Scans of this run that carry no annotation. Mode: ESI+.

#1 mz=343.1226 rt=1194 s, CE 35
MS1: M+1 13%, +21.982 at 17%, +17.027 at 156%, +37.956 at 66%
High, >30%	324.995	327.275
Mid, 10-30%	324.265
Low, <10%	103.913	157.041	162.844	184.810	288.938	305.776	306.917	316.387	328.288	334.852

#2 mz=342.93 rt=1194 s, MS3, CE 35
High, >30%	163.124	325.118
Low, <10%	323.870

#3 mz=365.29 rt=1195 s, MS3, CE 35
High, >30%	305.181	347.214
Mid, 10-30%	203.106
Low, <10%	185.148	317.333

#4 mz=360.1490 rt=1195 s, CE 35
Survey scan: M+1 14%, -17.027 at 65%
High, >30%	342.881
Mid, 10-30%	324.925
Low, <10%	271.066	306.724

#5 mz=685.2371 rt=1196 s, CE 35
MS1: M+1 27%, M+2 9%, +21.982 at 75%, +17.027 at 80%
High, >30%	306.347	324.878	343.016	587.440	649.057	666.947
Mid, 10-30%	418.215	419.247	429.168	444.135	448.879	502.437	514.131	528.401

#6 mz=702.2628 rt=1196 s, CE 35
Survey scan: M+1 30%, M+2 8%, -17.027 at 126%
High, >30%	594.100	639.602	641.806	642.745	685.412
Mid, 10-30%	245.038	583.749	683.576	684.364
Low, <10%	638.102

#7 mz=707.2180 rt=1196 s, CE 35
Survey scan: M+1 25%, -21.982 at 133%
High, >30%	365.260

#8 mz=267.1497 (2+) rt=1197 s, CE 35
High, >30%	203.104	258.215	331.234	444.314	446.340
Mid, 10-30%	89.821	175.105	208.669	244.212	426.255
Low, <10%	130.918	156.979	235.353	445.374

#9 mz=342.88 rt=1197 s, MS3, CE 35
High, >30%	324.918

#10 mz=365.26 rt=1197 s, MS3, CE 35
High, >30%	305.206	347.212
Low, <10%	203.032	244.789

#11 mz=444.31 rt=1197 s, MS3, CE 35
High, >30%	426.406
Mid, 10-30%	313.313	331.286	357.396	396.355
Low, <10%	129.086	242.214	295.177	340.079	379.510	385.459	398.176	414.500	427.434

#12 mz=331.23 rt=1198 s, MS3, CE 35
High, >30%	128.991	242.122	313.251
Mid, 10-30%	197.298	203.050	225.060	314.202
Low, <10%	111.981	139.214	224.186	295.433

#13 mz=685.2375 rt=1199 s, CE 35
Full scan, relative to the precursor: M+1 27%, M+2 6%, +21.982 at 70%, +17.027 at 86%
High, >30%	342.811	355.884	487.148	528.389	587.546	666.514
Mid, 10-30%	325.132	430.098	567.267	661.639	667.246
Low, <10%	502.970	564.414

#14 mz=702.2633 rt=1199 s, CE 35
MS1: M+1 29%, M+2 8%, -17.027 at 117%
High, >30%	684.069

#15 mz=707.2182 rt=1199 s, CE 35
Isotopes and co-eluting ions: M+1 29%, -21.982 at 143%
High, >30%	365.237
Low, <10%	535.321

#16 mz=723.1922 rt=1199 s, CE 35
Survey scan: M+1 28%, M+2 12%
High, >30%	381.276	597.745	611.100

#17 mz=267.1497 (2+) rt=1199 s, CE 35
High, >30%	203.056	258.232	331.299	444.333
Mid, 10-30%	208.621	244.169	426.322	446.356
Low, <10%	89.927	156.951	175.069	249.057	445.289	447.333

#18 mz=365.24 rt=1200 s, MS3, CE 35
High, >30%	305.073	347.132
Mid, 10-30%	245.142

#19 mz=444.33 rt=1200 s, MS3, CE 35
High, >30%	426.383
Mid, 10-30%	242.119	254.007	313.258	331.061	385.518	408.206	414.330
Low, <10%	226.025	357.318	396.270	398.024	409.404	415.589

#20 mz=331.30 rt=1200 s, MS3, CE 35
High, >30%	129.021	242.189	313.188	314.220
Mid, 10-30%	203.197	225.213	295.277
Low, <10%	197.049

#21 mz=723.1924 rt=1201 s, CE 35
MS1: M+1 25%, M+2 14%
High, >30%	381.122
Mid, 10-30%	401.264	658.668	714.651

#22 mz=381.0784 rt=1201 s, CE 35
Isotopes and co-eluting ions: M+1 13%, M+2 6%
High, >30%	249.069	369.120
Mid, 10-30%	250.212	262.720	290.799	313.334	345.252
Low, <10%	129.862	260.844	343.177	362.362	364.393

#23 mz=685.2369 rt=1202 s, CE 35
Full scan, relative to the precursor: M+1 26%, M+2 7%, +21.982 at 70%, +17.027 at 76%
High, >30%	316.152	530.741	574.442	678.131
Mid, 10-30%	295.895	607.085

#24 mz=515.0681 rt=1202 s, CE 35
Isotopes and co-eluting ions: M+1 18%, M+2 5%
High, >30%	397.054
Mid, 10-30%	336.881
Low, <10%	277.083	331.082	349.071

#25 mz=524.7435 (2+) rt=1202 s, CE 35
High, >30%	476.036
Low, <10%	467.295

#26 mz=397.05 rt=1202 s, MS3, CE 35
High, >30%	277.089	336.897
Mid, 10-30%	331.007	348.949	379.076
Low, <10%	205.024	228.855	234.057	234.968	288.975	306.957	318.885	338.101

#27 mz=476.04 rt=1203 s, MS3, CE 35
High, >30%	444.581	467.528
Mid, 10-30%	389.382	397.660	402.829	412.494	458.527
Low, <10%	280.833	298.286	330.487	411.810	450.173	453.347	469.420

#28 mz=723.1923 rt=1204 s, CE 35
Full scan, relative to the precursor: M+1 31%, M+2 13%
High, >30%	381.025
Low, <10%	312.840	466.529

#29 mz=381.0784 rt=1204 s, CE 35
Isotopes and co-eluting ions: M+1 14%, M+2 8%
High, >30%	248.970	262.710	263.321	283.187	359.731	362.680	363.318
Mid, 10-30%	246.975	249.909	260.869	281.056	291.192	322.876
Low, <10%	175.137

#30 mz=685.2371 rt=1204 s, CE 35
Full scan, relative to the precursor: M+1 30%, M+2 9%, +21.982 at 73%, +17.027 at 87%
High, >30%	188.115	413.337	435.092	454.307	468.932	528.496	649.693	651.097	667.393	668.283
Mid, 10-30%	278.238	319.145	488.063	505.383

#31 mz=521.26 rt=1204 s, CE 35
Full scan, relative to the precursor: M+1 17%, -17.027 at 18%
High, >30%	416.107	503.287
Mid, 10-30%	216.142	303.194	321.225	398.223
Low, <10%	173.026	201.151	234.174	381.030	468.193	485.378	486.313	504.241

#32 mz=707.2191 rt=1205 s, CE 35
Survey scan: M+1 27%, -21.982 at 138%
High, >30%	365.141	366.157
Low, <10%	507.690	560.642	648.282	662.290

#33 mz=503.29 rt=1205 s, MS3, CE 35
High, >30%	286.176	303.152	485.329	486.340
Mid, 10-30%	216.255	285.201	450.334
Low, <10%	199.183	201.069	268.206	400.276	416.442	467.329	468.208

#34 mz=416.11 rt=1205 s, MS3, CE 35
High, >30%	201.046	398.405

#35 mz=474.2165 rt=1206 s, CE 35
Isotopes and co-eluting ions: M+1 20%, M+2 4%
High, >30%	324.816	342.953
Mid, 10-30%	162.913
Low, <10%	144.988	288.791	455.983	465.300

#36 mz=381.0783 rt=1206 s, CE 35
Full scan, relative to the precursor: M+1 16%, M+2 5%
High, >30%	174.900	184.960	249.057	321.031	363.425	371.453
Mid, 10-30%	172.861	217.103	261.013	261.914	276.983	290.826	345.222	365.328

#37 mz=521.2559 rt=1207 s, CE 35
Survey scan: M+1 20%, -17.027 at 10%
High, >30%	321.176	416.177	503.231
Mid, 10-30%	216.103	303.043	398.290
Low, <10%	201.178	286.100	304.154	468.133	485.177	486.346	504.247	508.940

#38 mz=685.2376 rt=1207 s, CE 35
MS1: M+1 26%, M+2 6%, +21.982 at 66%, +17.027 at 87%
High, >30%	289.045	324.944	343.173	626.396	627.182	649.890	668.074
Mid, 10-30%	203.134	486.985	487.787

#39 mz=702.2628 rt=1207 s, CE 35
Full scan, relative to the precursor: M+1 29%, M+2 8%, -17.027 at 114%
High, >30%	477.015	530.834	611.429	658.398	685.407	686.673
Mid, 10-30%	595.043	614.348

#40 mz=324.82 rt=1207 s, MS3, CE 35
High, >30%	255.755

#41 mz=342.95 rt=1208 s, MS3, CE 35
High, >30%	324.969

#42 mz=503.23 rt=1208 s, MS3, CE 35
High, >30%	303.227	485.293
Mid, 10-30%	216.067	286.022	450.051	468.456	475.218	486.362
Low, <10%	198.147	249.918	268.270	285.360	398.101	467.663

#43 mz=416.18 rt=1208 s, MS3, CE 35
High, >30%	288.031	398.271
Mid, 10-30%	172.964	200.770	216.258
Low, <10%	198.056	399.330

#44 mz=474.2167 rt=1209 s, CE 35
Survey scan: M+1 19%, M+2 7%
High, >30%	162.850	325.076	342.977
Low, <10%	144.820	271.001	288.792	306.727	315.320	341.902	456.115	465.354

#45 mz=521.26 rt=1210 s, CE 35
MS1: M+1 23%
High, >30%	321.121	416.141	503.282
Mid, 10-30%	216.106	303.053	398.227
Low, <10%	200.992	234.068	286.162	381.182	468.119	485.243	486.414	504.323

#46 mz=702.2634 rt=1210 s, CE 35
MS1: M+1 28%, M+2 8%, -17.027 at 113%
High, >30%	523.142	571.521	613.115	685.592	686.373
Mid, 10-30%	346.822	400.941	441.137	584.818

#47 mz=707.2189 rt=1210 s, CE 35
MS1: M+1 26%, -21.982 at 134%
High, >30%	365.263	366.304
Low, <10%	348.017	548.759

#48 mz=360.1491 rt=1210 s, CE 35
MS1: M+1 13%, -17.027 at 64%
High, >30%	344.033
Mid, 10-30%	326.007	343.264	351.909
Low, <10%	162.810	242.141	253.206	271.947	288.984	307.749	314.788	329.729	353.289

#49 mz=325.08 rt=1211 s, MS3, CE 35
High, >30%	93.703	162.767	306.816

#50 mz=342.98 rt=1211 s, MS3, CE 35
High, >30%	130.129	324.999
Mid, 10-30%	103.750

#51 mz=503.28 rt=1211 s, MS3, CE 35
High, >30%	285.660	303.145	468.153	485.228	486.167
Mid, 10-30%	198.122	216.178	286.394	398.226	450.376	467.330
Low, <10%	199.022	267.990	357.242

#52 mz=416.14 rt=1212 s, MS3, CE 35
High, >30%	398.328
Mid, 10-30%	200.832	216.064	288.201
Low, <10%	242.997	399.201

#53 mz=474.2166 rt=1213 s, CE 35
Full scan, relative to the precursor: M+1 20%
High, >30%	162.924	324.976	343.047
Mid, 10-30%	342.415
Low, <10%	215.990	288.826	306.753	315.114	400.255	456.414

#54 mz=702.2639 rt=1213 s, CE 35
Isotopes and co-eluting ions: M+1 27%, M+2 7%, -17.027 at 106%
High, >30%	233.098	531.753	686.009
Mid, 10-30%	458.177	499.888	511.287	566.953

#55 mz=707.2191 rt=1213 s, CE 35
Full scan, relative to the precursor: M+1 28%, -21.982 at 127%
High, >30%	365.213	366.261

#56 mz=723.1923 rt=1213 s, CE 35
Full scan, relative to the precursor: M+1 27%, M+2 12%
High, >30%	381.241	505.744	552.604	623.424	706.224
Mid, 10-30%	342.727	579.268

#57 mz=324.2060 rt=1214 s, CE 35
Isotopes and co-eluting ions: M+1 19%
High, >30%	268.165
Low, <10%	212.166

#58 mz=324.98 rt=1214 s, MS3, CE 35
High, >30%	307.211

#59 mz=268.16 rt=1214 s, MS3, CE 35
High, >30%	212.148
Low, <10%	252.153

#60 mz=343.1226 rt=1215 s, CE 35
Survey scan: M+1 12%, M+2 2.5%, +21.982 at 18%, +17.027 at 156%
High, >30%	324.919
Low, <10%	144.860	162.938	180.872	271.089	306.189	306.999	326.947

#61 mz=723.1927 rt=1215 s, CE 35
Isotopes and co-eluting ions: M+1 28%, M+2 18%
High, >30%	381.026	382.376	463.900	549.708	619.036

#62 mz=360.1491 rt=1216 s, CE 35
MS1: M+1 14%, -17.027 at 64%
High, >30%	343.986
Low, <10%	130.114	164.203	182.105	249.124	333.089

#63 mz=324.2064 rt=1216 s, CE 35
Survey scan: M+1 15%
High, >30%	268.171

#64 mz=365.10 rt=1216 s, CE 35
High, >30%	305.174	347.095
Mid, 10-30%	203.154
Low, <10%	129.038	157.944	207.033	244.927	264.842	275.227	317.158	348.102

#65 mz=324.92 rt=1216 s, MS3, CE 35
High, >30%	162.583	193.348	271.341	304.996	306.914
Mid, 10-30%	144.695

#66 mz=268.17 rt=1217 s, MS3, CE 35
High, >30%	212.116
Low, <10%	252.143

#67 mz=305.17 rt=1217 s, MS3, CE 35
High, >30%	245.025
Mid, 10-30%	136.645
Low, <10%	150.992	184.912	203.397	274.973

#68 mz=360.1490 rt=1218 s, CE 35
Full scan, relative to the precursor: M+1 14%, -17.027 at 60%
High, >30%	342.921
Mid, 10-30%	324.865
Low, <10%	162.871	180.911	306.788

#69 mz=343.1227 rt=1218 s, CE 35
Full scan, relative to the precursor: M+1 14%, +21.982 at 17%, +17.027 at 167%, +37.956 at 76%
High, >30%	324.862
Mid, 10-30%	162.828	331.699
Low, <10%	288.682	306.881	321.347	327.360

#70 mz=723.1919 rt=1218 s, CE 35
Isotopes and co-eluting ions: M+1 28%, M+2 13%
High, >30%	525.494	625.636
Mid, 10-30%	605.625

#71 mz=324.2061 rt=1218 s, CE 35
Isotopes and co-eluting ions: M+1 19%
High, >30%	268.165

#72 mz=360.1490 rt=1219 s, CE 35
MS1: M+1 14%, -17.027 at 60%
High, >30%	343.322	344.075
Mid, 10-30%	260.161	325.825
Low, <10%	145.165	162.800	169.177	248.209	281.050	284.853	300.916	307.026	307.958	353.106

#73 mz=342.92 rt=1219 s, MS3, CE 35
High, >30%	324.939

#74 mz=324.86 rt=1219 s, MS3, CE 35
High, >30%	215.120
Mid, 10-30%	307.089

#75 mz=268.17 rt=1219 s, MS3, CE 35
High, >30%	212.151
Low, <10%	252.193

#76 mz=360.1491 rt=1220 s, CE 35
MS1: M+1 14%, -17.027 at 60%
High, >30%	343.035
Mid, 10-30%	342.397
Low, <10%	163.003	324.979

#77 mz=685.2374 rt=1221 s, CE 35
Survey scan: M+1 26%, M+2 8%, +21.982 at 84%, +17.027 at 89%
High, >30%	324.991	343.214	649.031	666.512
Mid, 10-30%	569.149

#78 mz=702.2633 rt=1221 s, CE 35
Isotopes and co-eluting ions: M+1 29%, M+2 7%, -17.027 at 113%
High, >30%	580.287	629.613

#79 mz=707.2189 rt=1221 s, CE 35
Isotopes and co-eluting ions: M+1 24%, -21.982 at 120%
High, >30%	365.183

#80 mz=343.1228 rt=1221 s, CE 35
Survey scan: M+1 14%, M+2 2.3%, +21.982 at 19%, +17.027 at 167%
High, >30%	325.044
Mid, 10-30%	162.820	324.362
Low, <10%	144.869	180.857	288.905	306.998

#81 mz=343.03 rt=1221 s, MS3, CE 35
High, >30%	324.921
Mid, 10-30%	180.891
Low, <10%	145.163	162.800	286.478	288.974

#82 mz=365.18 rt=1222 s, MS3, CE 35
High, >30%	305.148	347.069
Low, <10%	185.047	335.158

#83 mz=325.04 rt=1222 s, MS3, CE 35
High, >30%	162.684

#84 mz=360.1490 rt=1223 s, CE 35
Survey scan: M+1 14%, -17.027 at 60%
High, >30%	342.897
Mid, 10-30%	324.887
Low, <10%	306.317	306.944

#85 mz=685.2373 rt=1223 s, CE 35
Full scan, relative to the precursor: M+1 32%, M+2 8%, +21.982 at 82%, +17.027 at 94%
High, >30%	342.884	486.721	505.144	649.104	667.105
Mid, 10-30%	325.109	469.024	579.519	635.598	654.977	665.845
Low, <10%	528.554

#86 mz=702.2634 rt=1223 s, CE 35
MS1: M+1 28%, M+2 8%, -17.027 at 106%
High, >30%	360.210	642.244

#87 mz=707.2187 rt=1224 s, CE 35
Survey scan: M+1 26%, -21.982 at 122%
High, >30%	365.266

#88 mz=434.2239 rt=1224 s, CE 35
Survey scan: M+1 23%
High, >30%	234.111	416.308
Mid, 10-30%	217.147
Low, <10%	130.027	147.069	198.783	200.882	215.883	288.208	398.168	417.052	425.266

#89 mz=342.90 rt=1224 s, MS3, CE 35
High, >30%	324.689
Mid, 10-30%	307.027
Low, <10%	148.094	162.751	325.424

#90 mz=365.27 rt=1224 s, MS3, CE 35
High, >30%	305.187	347.192
Mid, 10-30%	202.952
Low, <10%	184.233

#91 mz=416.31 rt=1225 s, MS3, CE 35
High, >30%	199.097	216.114	270.280	381.267
Mid, 10-30%	399.194
Low, <10%	146.991	170.169	253.033	288.426	302.145	313.133	398.404

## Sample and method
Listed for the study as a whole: food metagenome, blank sample
Acquired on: LTQ-FT (Thermo Fisher Scientific)
This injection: food: Yogurt; organism: food metagenome
Project: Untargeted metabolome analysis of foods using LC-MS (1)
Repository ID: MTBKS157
